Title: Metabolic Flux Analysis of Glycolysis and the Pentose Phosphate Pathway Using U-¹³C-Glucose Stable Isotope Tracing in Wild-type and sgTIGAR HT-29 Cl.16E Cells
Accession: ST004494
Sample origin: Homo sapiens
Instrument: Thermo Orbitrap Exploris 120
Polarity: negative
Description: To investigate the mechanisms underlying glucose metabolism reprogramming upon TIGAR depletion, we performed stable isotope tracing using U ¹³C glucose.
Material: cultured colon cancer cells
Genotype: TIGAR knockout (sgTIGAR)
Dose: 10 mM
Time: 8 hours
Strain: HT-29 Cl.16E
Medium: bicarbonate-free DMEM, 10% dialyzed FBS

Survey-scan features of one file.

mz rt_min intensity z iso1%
141.017 0.10 1.9e6 - -
141.017 0.15 1.9e6 - -
141.017 0.17 2.0e6 - -
141.017 0.34 2.5e6 - -
655.422 0.34 1.9e6 1 43
433.140 0.34 1.3e7 1 24
409.311 0.34 9.4e6 1 30
489.277 0.34 2.4e6 1 27
407.296 0.34 2.4e6 1 35
607.070 0.34 1.9e6 1 29
443.247 0.35 4.9e6 1 24
485.282 0.35 1.1e8 1 31
473.283 0.35 7.5e7 1 31
388.155 0.35 2.8e7 1 27
417.322 0.35 1.4e7 1 24
343.170 0.35 8.1e6 1 24
860.535 0.35 4.5e6 1 56
848.535 0.35 2.1e6 1 56
543.296 0.35 1.9e6 1 30
374.245 0.35 2.7e7 1 23
389.291 0.35 1.3e7 1 23
205.160 0.35 6.7e6 1 16
301.166 0.35 4.4e6 1 12
404.150 0.35 3.8e6 1 24
874.445 0.35 2.4e6 1 54
250.145 0.35 1.9e6 1 18
465.304 0.36 8.9e6 1 35
819.518 0.36 2.0e6 1 60
473.218 0.36 1.6e7 1 28
321.211 0.36 5.4e6 1 15
479.284 0.36 3.0e6 1 27
233.155 0.36 2.6e6 1 14
485.077 0.37 8.7e7 1 25
339.200 0.37 2.6e7 1 20
461.033 0.37 1.4e7 1 21
489.071 0.37 8.8e6 1 29
488.052 0.37 7.5e6 1 19
365.267 0.37 5.8e6 1 23
465.027 0.37 4.4e6 1 29
468.062 0.37 3.2e6 1 32
211.134 0.37 2.5e6 - -
297.047 0.37 1.9e6 - -
221.155 0.37 1.9e6 1 21
293.179 0.37 3.1e7 1 15
223.028 0.37 1.8e7 1 8
363.252 0.37 2.5e6 1 26
329.249 0.37 2.2e6 1 25
283.264 0.38 1.2e8 1 20
281.249 0.38 7.6e7 - -
325.184 0.38 3.2e7 1 19
709.328 0.38 5.4e6 1 42
239.060 0.38 4.4e6 1 8
224.028 0.38 3.6e6 - -
681.296 0.38 1.1e7 1 37
203.087 0.38 4.5e6 - -
269.249 0.38 4.5e6 1 22
327.233 0.38 3.6e6 1 27
707.312 0.38 3.6e6 1 44
691.211 0.38 2.9e6 1 31
305.249 0.38 2.5e6 1 26
155.027 0.39 5.8e6 - -
157.024 0.39 2.0e6 - -
265.148 0.39 1.1e8 1 14
282.252 0.39 1.5e7 1 16
303.233 0.39 6.4e6 1 21
267.233 0.39 3.4e6 1 21
255.233 0.40 2.8e8 1 17
311.169 0.40 2.6e7 1 18
253.217 0.40 2.1e7 1 20
337.236 0.40 6.8e6 1 21
279.233 0.40 6.6e6 1 20
844.607 0.40 4.5e6 - -
203.087 0.40 4.1e6 - -
301.217 0.40 3.5e6 1 22
249.150 0.40 2.2e6 - -
202.079 0.40 7.9e6 - -
297.153 0.40 7.5e6 1 18
241.217 0.40 6.8e6 1 18
817.580 0.40 5.2e6 1 63
365.139 0.40 6.1e6 - -
165.041 0.40 4.8e6 - -
149.010 0.40 2.3e6 - -
227.202 0.41 2.7e7 1 15
299.026 0.41 3.4e6 - -
356.263 0.41 2.7e6 1 29
171.139 0.42 1.2e7 1 12
816.576 0.42 9.8e6 - -
790.561 0.42 9.5e6 1 53
297.244 0.42 6.0e6 1 23
788.545 0.42 4.9e6 1 47
720.498 0.42 2.9e6 1 48
370.278 0.42 2.9e6 1 24
746.513 0.42 2.6e6 1 55
793.571 0.42 2.0e6 - -
225.186 0.42 2.0e6 1 23
269.212 0.42 7.0e6 1 18
213.186 0.42 3.6e6 1 15
342.247 0.42 3.3e6 1 26
299.259 0.42 3.0e6 1 24
354.247 0.42 2.3e6 1 19
